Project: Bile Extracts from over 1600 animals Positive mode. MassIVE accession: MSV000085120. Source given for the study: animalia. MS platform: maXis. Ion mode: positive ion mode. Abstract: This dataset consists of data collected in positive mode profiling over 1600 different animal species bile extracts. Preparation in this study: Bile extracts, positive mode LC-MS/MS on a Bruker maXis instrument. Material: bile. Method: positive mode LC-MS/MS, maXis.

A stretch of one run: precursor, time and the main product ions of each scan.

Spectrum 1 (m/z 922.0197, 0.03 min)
301.1367 5
789.9973 6
922.0145 100

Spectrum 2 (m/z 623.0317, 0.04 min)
287.9458 4
289.9441 6
331.9562 11
333.9481 5
351.9619 8
352.9494 4
393.9689 22
413.9766 15
415.9715 15
455.9862 19
457.9847 6
475.9942 19
477.9883 33
478.9884 5
540.0049 91
541.0045 10
558.0170 35
623.0319 100

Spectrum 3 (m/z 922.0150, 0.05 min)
678.9658 4
922.0133 100

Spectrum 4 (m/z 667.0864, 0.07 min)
186.9113 4
354.1006 4
426.8841 5
477.9852 7
539.9897 8
602.0096 8
621.8413 6
621.8817 5
621.9273 11
622.0341 100
623.0269 12

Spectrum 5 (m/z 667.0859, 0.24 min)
158.9668 7
169.9876 5
177.0619 8
191.0792 100
192.0829 8
200.0395 7
226.0591 4
226.9506 21
259.0618 7
327.0509 29
338.0723 6
622.0306 21

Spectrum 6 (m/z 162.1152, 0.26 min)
102.0968 94
103.0449 100
103.0992 13
104.0499 7
160.0979 5
162.1147 96

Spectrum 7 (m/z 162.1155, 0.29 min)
102.0958 78
102.9834 4
103.0441 100
103.1013 9
104.0506 9
162.1143 97

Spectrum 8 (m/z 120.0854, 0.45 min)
102.0518 7
103.0607 100
104.0616 7
118.0700 11
118.0926 4
120.0853 13

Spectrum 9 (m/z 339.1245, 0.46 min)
113.0800 6
120.0866 7
138.0573 35
165.0587 4
180.0812 5
181.0613 100
182.0609 14
191.0890 15
210.0562 5
217.0711 6
218.0779 4
224.1230 5
242.1360 21
243.1360 5
244.1541 5
252.1233 6
268.1061 7
287.1523 6

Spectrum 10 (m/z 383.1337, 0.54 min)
120.0862 39
136.0667 53
137.0452 11
140.0746 19
150.0854 10
166.0909 11
188.0639 17
192.0522 31
193.0575 9
198.0808 18
205.0873 16
222.0495 10
234.0222 12
234.0688 54
240.0441 19
242.0824 8
251.0896 100
284.0348 9

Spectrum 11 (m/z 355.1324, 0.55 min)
100.0846 7
120.0812 13
129.1056 18
130.0906 15
147.1033 11
148.1207 12
155.1245 7
175.1049 7
176.1153 14
180.0706 8
184.1132 9
185.1238 7
188.0673 8
202.1255 100
203.1257 13
226.0414 10
230.1182 51
337.1278 13

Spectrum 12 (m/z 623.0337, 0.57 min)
267.9475 5
331.9523 12
351.9616 11
352.9502 5
353.9543 6
393.9680 21
413.9742 14
415.9727 17
455.9871 16
457.9785 7
475.9930 24
477.9912 39
478.9887 6
540.0056 91
541.0120 17
558.0155 41
559.0142 6
623.0312 100

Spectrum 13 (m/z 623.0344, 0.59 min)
125.9951 5
289.9463 7
290.9239 5
331.9518 14
351.9556 6
373.9693 7
393.9712 25
413.9736 17
415.9699 21
455.9791 19
457.9890 7
475.9902 28
477.9901 40
478.9824 5
540.0055 100
541.0040 9
558.0174 32
623.0322 99

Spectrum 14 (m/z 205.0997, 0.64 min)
117.0740 19
118.0705 73
119.0773 7
128.0429 9
132.0470 7
132.0883 29
142.0636 12
143.0782 37
144.0868 46
145.0815 8
146.0632 100
147.0630 27
158.0681 7
159.0960 14
162.1145 8
170.0662 20
178.0529 17
188.0707 12

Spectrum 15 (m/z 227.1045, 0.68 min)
103.0575 19
111.0784 7
113.9617 8
120.0586 14
120.0871 92
121.0695 9
121.0896 16
125.0759 46
129.0903 7
154.0764 17
156.0852 8
166.0877 14
181.1026 23
181.1346 13
182.1237 10
209.0959 13
209.1286 100
210.1358 8

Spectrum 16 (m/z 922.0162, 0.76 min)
130.0940 8
147.1150 31
148.1241 8
176.1270 6
188.0587 6
205.0982 5
298.1090 5
315.0925 8
358.0315 5
442.9811 5
567.8507 6
631.1245 5
759.1235 5
922.0260 100

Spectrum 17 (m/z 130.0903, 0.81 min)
102.0545 23
103.0593 87
105.0754 24
114.0409 19
115.0633 41
117.0623 100
128.0529 22

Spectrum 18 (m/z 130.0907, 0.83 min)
103.0601 100
117.0374 19
117.0587 61
128.0552 53

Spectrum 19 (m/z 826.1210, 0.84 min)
146.0626 5
188.0734 63
189.0755 6
205.1009 18
621.9093 5
622.0287 100
622.9904 9
623.0316 15

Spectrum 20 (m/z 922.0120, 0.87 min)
146.0748 5
147.1197 22
188.0704 5
204.0405 5
204.0854 4
205.1082 7
243.1277 5
303.1959 6
351.1392 4
369.0869 4
374.1325 6
441.1817 5
456.0666 4
486.2531 5
490.2242 5
647.1454 5
649.0071 5
922.0095 100

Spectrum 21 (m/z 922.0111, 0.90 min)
147.1171 17
186.0811 5
188.0737 11
205.0949 7
432.1666 4
470.2183 4
543.0334 5
679.0999 4
789.9980 5
922.0202 100

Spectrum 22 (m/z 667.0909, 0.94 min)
146.0629 6
147.1199 12
189.0802 7
205.0977 12
214.1319 5
267.9137 4
300.0113 4
318.0359 6
320.0713 5
325.0701 5
336.0326 7
374.2016 4
416.9555 4
476.0009 4
536.0681 4
540.0056 11
622.0328 100
623.0344 20

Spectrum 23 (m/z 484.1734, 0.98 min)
146.0652 12
188.0718 100
189.0740 11
205.0502 4
205.0986 13

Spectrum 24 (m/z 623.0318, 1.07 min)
289.9452 9
291.9368 6
331.9490 14
333.9495 6
351.9637 9
393.9702 28
395.9653 5
413.9781 17
415.9671 15
455.9897 21
457.9804 10
475.9944 23
477.9914 39
478.9894 7
540.0062 100
541.0056 11
558.0181 35
623.0305 99

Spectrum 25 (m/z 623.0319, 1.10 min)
289.9452 7
329.9589 6
331.9530 14
351.9583 10
353.9556 7
373.9650 6
391.9735 6
393.9721 23
413.9720 14
415.9715 16
455.9882 19
457.9819 8
475.9926 26
477.9909 37
540.0048 97
541.0040 10
558.0178 34
623.0326 100

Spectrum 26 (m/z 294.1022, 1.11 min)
95.0599 7
95.0925 12
103.0133 7
105.0804 6
109.0734 7
121.0731 7
122.0995 6
123.0860 100
124.0844 10
126.0276 32
151.0810 38
152.0808 8
155.0968 7
206.1161 7
234.0707 10
258.0797 6
278.1249 9
292.0323 7

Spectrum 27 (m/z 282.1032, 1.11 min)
108.0143 11
109.0798 5
110.0746 6
111.0927 7
119.0409 6
120.0897 6
126.0250 18
132.0498 5
136.0665 100
137.0520 10
137.0669 8
139.0780 6
162.0443 38
176.0739 5
195.1172 10
196.1064 5
218.0889 9
236.1047 6

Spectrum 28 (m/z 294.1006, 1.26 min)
95.0865 16
103.0597 4
108.0173 6
123.0852 100
124.0863 11
126.0261 35
128.0265 7
133.0645 6
151.0324 4
151.0807 45
152.0841 8
204.0723 5
251.1129 4
258.0835 5
279.0788 5

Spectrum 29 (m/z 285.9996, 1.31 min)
132.0473 11
160.0379 7
177.0429 6
178.0535 100
179.0578 8
205.0417 15
206.0467 37

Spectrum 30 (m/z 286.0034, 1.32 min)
132.0501 10
160.0384 16
177.0411 7
178.0526 100
179.0300 4
179.0541 15
205.0236 5
205.0430 9
206.0486 36
207.0535 7
258.0151 4

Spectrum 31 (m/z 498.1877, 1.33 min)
144.0869 6
146.0643 23
178.0486 4
188.0360 9
188.0745 100
189.0701 12
205.0988 12
206.0486 11
334.0871 6

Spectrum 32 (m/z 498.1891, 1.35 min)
146.0638 16
188.0744 100
189.0730 12
205.0993 13
206.0115 4
206.0485 12
316.0587 4
334.0770 6

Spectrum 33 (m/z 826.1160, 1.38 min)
146.0634 6
188.0741 61
189.0763 12
205.0768 6
205.1019 15
621.8932 4
622.0291 100
623.0262 15

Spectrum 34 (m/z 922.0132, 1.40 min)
188.0726 12
205.1003 11
206.0487 4
316.0823 3
362.0200 3
390.0555 3
428.4542 4
640.0483 3
647.0959 3
649.1351 4
688.1227 3
742.5486 3
790.0100 4
922.0140 100

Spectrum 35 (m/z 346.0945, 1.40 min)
117.0810 6
119.0896 8
126.0211 6
133.0687 6
147.0496 12
147.0847 100
148.0793 9
175.0783 46
176.0841 9
203.0766 22
220.1241 8
264.0375 12
289.1234 6
300.0878 12
304.0524 10
308.0605 6
316.0730 8
344.0072 6

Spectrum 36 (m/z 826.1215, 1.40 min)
188.0724 52
189.0749 7
205.1001 12
621.8932 5
622.0295 100
623.0268 16

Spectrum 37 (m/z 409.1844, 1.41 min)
142.0591 8
146.0617 21
156.0836 8
166.0727 24
188.0738 100
189.0777 9
205.1202 8
206.0485 12
231.1122 10
245.1000 8
258.0349 11
280.0117 15
304.0647 9
316.0763 10
342.0841 8
343.0985 7
359.2682 10
368.0468 16

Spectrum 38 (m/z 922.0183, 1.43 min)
188.0660 5
193.0908 3
205.1012 5
222.1292 3
227.0762 5
313.9978 4
341.9396 3
560.0342 3
599.6155 4
604.1771 4
664.6049 3
914.6484 3
922.0153 100

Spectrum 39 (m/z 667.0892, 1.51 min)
188.0320 4
190.0381 5
205.0712 5
205.0986 5
316.0427 4
334.0855 8
358.1490 5
402.0300 8
455.9799 5
540.0105 8
621.8953 5
622.0291 100
622.9888 12
623.0401 15

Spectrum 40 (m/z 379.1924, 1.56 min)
144.0835 9
146.0641 35
170.0676 6
188.0729 100
189.0782 10
205.1018 11

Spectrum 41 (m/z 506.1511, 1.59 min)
126.0173 6
146.0672 8
188.0769 19
199.9920 15
225.0476 7
228.0307 6
243.0615 9
288.0686 6
306.0705 12
310.1734 6
316.0183 7
330.2306 6
332.0451 25
333.0611 6
346.0386 6
350.0598 100
351.0670 14
352.0619 6

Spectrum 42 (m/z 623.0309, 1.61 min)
289.9464 8
331.9557 12
333.9464 5
351.9620 9
353.9518 6
373.9620 6
393.9694 30
413.9769 15
415.9737 17
455.9874 18
457.9835 7
475.9955 28
477.9901 46
478.9866 5
540.0068 100
541.0043 13
558.0174 37
623.0335 97

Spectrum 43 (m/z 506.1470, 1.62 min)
116.0782 6
181.9919 7
188.0711 10
189.0731 7
199.9923 16
218.0078 14
242.0695 11
246.1180 5
249.0817 9
306.0706 16
332.0465 27
333.0459 8
334.0685 7
348.0460 6
350.0570 100
351.0619 24
352.0492 8
373.0764 15

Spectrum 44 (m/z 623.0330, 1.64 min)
289.9449 7
291.9411 6
331.9538 13
350.0552 5
351.9602 10
353.9552 7
393.9698 25
395.9668 5
413.9762 17
415.9706 13
455.9892 20
457.9751 6
475.9928 27
477.9890 37
540.0067 100
541.0057 12
558.0159 35
623.0318 91

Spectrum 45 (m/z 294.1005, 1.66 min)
95.0903 17
105.0749 12
109.0678 6
123.0849 100
124.0881 13
126.0258 39
151.0791 61
152.0812 5
276.0836 4

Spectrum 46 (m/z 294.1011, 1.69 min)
95.0929 18
105.0757 6
108.0174 5
109.0690 5
123.0847 100
124.0886 8
126.0261 36
133.0671 5
141.0934 4
151.0800 41
152.0774 5

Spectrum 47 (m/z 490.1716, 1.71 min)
148.0099 18
188.0757 31
206.0479 22
286.1119 6
288.0702 9
298.0598 18
316.0102 7
316.0659 83
317.0193 7
317.0708 20
318.0689 21
334.0762 100
335.0361 8
335.0634 13
336.0747 21
339.0741 6
350.0514 7
357.1002 10

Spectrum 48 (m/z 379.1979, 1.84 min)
144.0495 7
144.0872 13
146.0635 37
148.0761 7
156.0615 6
163.0798 7
178.0456 8
188.0376 9
188.0733 100
189.0182 6
189.0778 20
195.0225 6
204.9553 7
205.1042 6
206.0939 6
217.0804 9
302.0974 8
341.1214 6

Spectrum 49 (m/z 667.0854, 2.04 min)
371.9640 4
395.9771 5
402.0916 4
415.9539 4
432.0794 8
434.1247 7
462.5082 5
540.0065 18
541.0122 6
621.9311 11
622.0282 100
623.0371 14

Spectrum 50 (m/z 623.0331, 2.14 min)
269.9422 6
287.9503 6
289.9432 7
329.9599 7
331.9532 13
351.9607 9
353.9547 6
393.9692 24
413.9741 14
415.9682 14
455.9844 19
457.9835 9
475.9921 24
477.9881 42
540.0059 100
541.0092 13
558.0146 34
623.0332 97

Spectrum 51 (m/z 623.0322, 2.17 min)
287.9453 5
289.9448 7
329.9607 5
331.9561 14
333.9505 6
351.9612 10
353.9572 6
393.9705 24
413.9761 15
415.9740 16
455.9882 20
457.9856 7
475.9904 22
477.9862 38
540.0066 100
541.0118 15
558.0173 30
623.0316 95

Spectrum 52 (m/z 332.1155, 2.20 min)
107.0897 14
135.0841 100
136.0883 13
137.1011 27
149.0993 9
158.1165 7
161.1022 28
163.0798 42
179.1084 19
180.1106 8
189.0967 18
199.9898 7
229.0900 7
242.0550 12
244.0865 11
288.0891 10
289.0964 8
306.0594 8

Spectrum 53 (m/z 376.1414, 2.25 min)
135.0843 51
145.1079 21
147.0839 91
149.0991 63
159.1232 37
161.1014 30
163.0787 100
175.0745 25
177.0909 34
187.1099 71
189.0902 46
191.1106 29
205.1236 55
215.1070 51
233.0906 22
233.1194 91
302.0954 27
352.0700 25

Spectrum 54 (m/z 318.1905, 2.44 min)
109.0698 46
111.0865 25
127.0797 15
129.0979 19
137.0632 46
139.0785 92
144.1049 32
155.0683 13
157.0889 100
175.0969 22
203.0978 13
211.0954 22
213.1165 22
241.1086 23
257.1035 14
259.1201 25
316.1736 50
318.1894 53

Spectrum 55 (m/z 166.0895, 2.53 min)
102.0532 4
103.0600 52
107.0560 5
120.0512 7
120.0857 100
121.0855 13

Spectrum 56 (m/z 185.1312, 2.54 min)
103.0532 27
113.0774 27
118.0726 100
119.0740 20
138.0662 21
144.0727 66
155.0770 26
157.0779 48
170.1040 20
172.0972 25

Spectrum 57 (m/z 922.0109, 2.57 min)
136.0704 5
163.0822 4
301.0745 11
311.0685 5
317.1087 5
377.1351 4
428.2108 5
537.2903 4
597.1749 5
730.2868 4
790.0167 5
922.0187 100

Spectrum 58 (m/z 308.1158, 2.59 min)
95.0921 15
109.1060 11
121.0695 19
123.0870 32
124.0920 12
125.9922 8
126.0279 51
135.0849 13
136.0912 9
137.0998 100
138.0993 13
147.0782 9
165.0962 63
166.1021 12
172.0828 10
200.0892 8
204.1066 8
260.1327 8

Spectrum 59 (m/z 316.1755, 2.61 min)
109.0709 80
110.0763 17
111.0869 31
127.0814 26
137.0639 100
138.0706 26
139.0815 82
144.1052 47
155.0751 51
157.0900 88
173.0806 15
211.0987 29
213.1151 15
239.0854 24
241.1153 22
257.0992 31
259.1169 32
316.1779 62

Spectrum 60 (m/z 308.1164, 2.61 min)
95.0950 6
107.0917 7
108.0186 5
109.0731 6
109.1095 18
119.0914 18
120.0812 4
123.0851 14
126.0273 37
137.0624 4
137.1007 100
138.1057 15
147.0847 12
148.0868 5
163.0765 7
165.0596 5
165.0925 50
262.1064 9
